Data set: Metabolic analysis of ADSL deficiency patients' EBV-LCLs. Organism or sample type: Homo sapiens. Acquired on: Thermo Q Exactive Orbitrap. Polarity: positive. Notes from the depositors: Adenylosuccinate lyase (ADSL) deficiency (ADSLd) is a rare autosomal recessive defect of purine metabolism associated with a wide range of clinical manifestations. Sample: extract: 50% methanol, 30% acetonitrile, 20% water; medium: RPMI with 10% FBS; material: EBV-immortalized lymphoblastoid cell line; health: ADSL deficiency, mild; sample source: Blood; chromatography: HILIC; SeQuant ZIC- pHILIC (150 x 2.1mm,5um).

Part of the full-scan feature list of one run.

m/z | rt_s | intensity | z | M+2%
101.071 | 7 | 9.9e6 | - | -
171.113 | 10 | 7.2e6 | - | -
83.060 | 14 | 6.0e6 | - | -
146.980 | 21 | 1.5e6 | - | -
83.060 | 36 | 5.9e6 | - | -
101.071 | 37 | 9.4e6 | - | -
101.071 | 41 | 1.0e7 | - | -
101.071 | 54 | 1.0e7 | - | -
171.113 | 59 | 8.0e6 | - | -
144.982 | 60 | 3.8e6 | - | -
171.113 | 64 | 7.7e6 | - | -
101.071 | 65 | 9.7e6 | - | -
166.098 | 65 | 5.7e6 | - | -
790.563 | 74 | 3.2e6 | 1 | -
838.558 | 74 | 3.1e6 | 1 | -
836.544 | 74 | 2.9e6 | 1 | -
814.559 | 75 | 1.5e6 | 1 | -
674.462 | 76 | 4.5e6 | 1 | 12
680.480 | 76 | 2.0e6 | 1 | 13
752.557 | 76 | 1.7e6 | 1 | 22
774.544 | 76 | 1.4e6 | 1 | -
764.522 | 76 | 1.3e6 | 1 | -
834.599 | 78 | 9.1e6 | 1 | -
768.552 | 78 | 5.4e6 | 1 | -
750.541 | 78 | 3.1e6 | 1 | -
610.184 | 78 | 1.8e6 | 1 | 41
776.555 | 78 | 1.7e6 | 1 | -
796.582 | 78 | 1.5e6 | 1 | -
860.615 | 78 | 1.2e6 | 1 | -
769.593 | 78 | 1.1e6 | - | -
810.599 | 79 | 1.9e7 | 1 | -
391.284 | 79 | 1.5e7 | 1 | -
832.584 | 79 | 5.1e6 | 1 | -
792.552 | 79 | 3.8e6 | 1 | -
744.553 | 79 | 3.7e6 | 1 | -
748.526 | 79 | 2.8e6 | 1 | -
800.615 | 79 | 2.8e6 | 1 | -
766.536 | 79 | 2.7e6 | 1 | -
724.527 | 79 | 2.7e6 | 1 | 24
766.573 | 79 | 1.8e6 | 1 | -
